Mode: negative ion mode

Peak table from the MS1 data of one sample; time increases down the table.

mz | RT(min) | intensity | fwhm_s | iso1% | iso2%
234.825 | 16.96 | 3.5e1 | 6 | - | -
901.682 | 16.96 | 2.6e1 | 6 | - | -
713.498 | 16.96 | 2.5e1 | 3 | - | -
695.525 | 16.96 | 2.1e1 | 3 | - | -
184.863 | 16.96 | 2.0e1 | 4 | - | -
118.901 | 16.96 | 1.9e1 | 10 | - | -
220.814 | 16.96 | 1.8e1 | 5 | - | -
182.988 | 16.96 | 1.5e1 | 5 | - | -
425.093 | 16.96 | 1.0e1 | 3 | - | -
264.162 | 16.96 | 1.5e1 | 3 | - | -
761.596 | 16.96 | 6.1e0 | 5 | - | -
577.439 | 16.97 | 1.4e1 | 6 | - | -
675.360 | 16.98 | 1.2e1 | 3 | - | -
178.835 | 16.98 | 8.1e0 | 4 | - | -
486.284 | 16.98 | 8.1e0 | 6 | - | -
263.160 | 16.99 | 2.2e1 | 4 | - | -
699.481 | 17.01 | 1.7e1 | 4 | - | -
407.274 | 17.01 | 1.5e1 | 4 | - | -
473.263 | 17.01 | 1.4e1 | 4 | - | -
197.808 | 17.01 | 2.4e1 | 4 | - | -
903.647 | 17.01 | 1.2e1 | 8 | - | -
947.239 | 17.01 | 7.1e0 | 3 | - | -
123.901 | 17.02 | 1.3e1 | 4 | - | -
916.654 | 17.02 | 1.2e1 | 7 | - | -
925.222 | 17.03 | 3.5e1 | 14 | - | -
806.626 | 17.03 | 2.8e1 | 5 | - | -
118.900 | 17.04 | 2.8e1 | 13 | - | -
162.840 | 17.04 | 2.2e1 | 5 | - | -
114.936 | 17.04 | 1.7e1 | 8 | - | -
120.899 | 17.04 | 1.3e1 | 5 | - | -
125.902 | 17.04 | 1.2e1 | 4 | - | -
816.591 | 17.04 | 1.2e1 | 6 | - | -
603.402 | 17.04 | 4.1e0 | 5 | - | -
197.812 | 17.05 | 2.7e1 | 6 | - | -
713.171 | 17.05 | 2.6e1 | 11 | - | -
681.494 | 17.05 | 2.4e1 | 5 | - | -
160.840 | 17.05 | 2.1e1 | 7 | - | -
915.670 | 17.05 | 1.4e1 | 6 | - | -
795.598 | 17.05 | 1.1e1 | 8 | - | -
707.514 | 17.05 | 9.1e0 | 4 | - | -
132.993 | 17.05 | 7.3e0 | 5 | - | -
453.388 | 17.06 | 2.0e1 | 6 | - | -
759.609 | 17.06 | 1.9e1 | 4 | - | -
339.200 | 17.06 | 1.5e1 | 6 | - | -
612.427 | 17.06 | 1.5e1 | 4 | - | -
236.811 | 17.07 | 2.4e1 | 5 | - | -
981.585 | 17.07 | 2.3e1 | 7 | - | -
263.164 | 17.07 | 2.8e1 | 8 | - | -
222.840 | 17.07 | 2.3e1 | 5 | - | -
406.265 | 17.08 | 3.3e1 | 4 | - | -
150.892 | 17.08 | 1.7e1 | 5 | - | -
710.556 | 17.08 | 8.1e0 | 4 | - | -
1339.018 | 17.08 | 8.1e0 | 5 | - | -
220.822 | 17.09 | 2.9e1 | 9 | - | -
683.496 | 17.09 | 2.7e1 | 6 | - | -
981.564 | 17.10 | 2.2e1 | 6 | - | -
452.323 | 17.10 | 1.8e1 | 3 | - | -
573.412 | 17.12 | 1.2e1 | 3 | - | -
437.341 | 17.12 | 3.2e1 | 7 | - | -
263.167 | 17.12 | 2.4e1 | 7 | - | -
691.524 | 17.12 | 2.1e1 | 3 | - | -
926.221 | 17.13 | 2.2e1 | 8 | - | -
102.931 | 17.13 | 1.7e1 | 6 | - | -
807.598 | 17.13 | 1.6e1 | 5 | - | -
265.149 | 17.13 | 1.3e1 | 3 | - | -
627.424 | 17.13 | 1.1e1 | 4 | - | -
1119.831 | 17.13 | 1.0e1 | 6 | - | -
325.186 | 17.14 | 2.6e1 | 4 | - | -
132.867 | 17.14 | 9.8e0 | 5 | - | -
178.845 | 17.16 | 1.5e1 | 4 | - | -
137.892 | 17.17 | 2.0e1 | 10 | - | -
549.324 | 17.17 | 1.2e1 | 4 | - | -
819.606 | 17.17 | 1.2e1 | 6 | - | -
120.896 | 17.18 | 1.3e1 | 4 | - | -
438.333 | 17.18 | 1.0e1 | 5 | - | -
765.612 | 17.18 | 9.3e0 | 5 | - | -
150.890 | 17.18 | 1.6e1 | 4 | - | -
232.830 | 17.18 | 9.1e0 | 3 | - | -
473.256 | 17.19 | 1.4e1 | 5 | - | -
753.530 | 17.19 | 1.3e1 | 5 | - | -
197.805 | 17.19 | 9.1e0 | 4 | - | -
735.520 | 17.19 | 8.3e0 | 5 | - | -
236.819 | 17.20 | 2.9e1 | 6 | - | -
407.263 | 17.20 | 1.7e1 | 4 | - | -
685.467 | 17.20 | 6.1e0 | 5 | - | -
118.929 | 17.21 | 1.2e1 | 4 | - | -
721.506 | 17.21 | 1.1e1 | 4 | - | -
711.527 | 17.21 | 1.1e1 | 6 | - | -
132.863 | 17.21 | 7.1e0 | 4 | - | -
573.427 | 17.21 | 6.1e0 | 4 | - | -
132.900 | 17.22 | 2.1e1 | 13 | - | -
463.205 | 17.22 | 6.1e0 | 5 | - | -
821.478 | 17.22 | 5.1e0 | 5 | - | -
915.660 | 17.23 | 1.8e1 | 5 | - | -
198.859 | 17.23 | 1.7e1 | 8 | - | -
132.989 | 17.23 | 7.7e0 | 4 | - | -
887.650 | 17.23 | 7.1e0 | 5 | - | -
527.441 | 17.24 | 2.8e1 | 4 | - | -
573.168 | 17.24 | 1.2e1 | 8 | - | -
160.914 | 17.24 | 1.1e1 | 6 | - | -
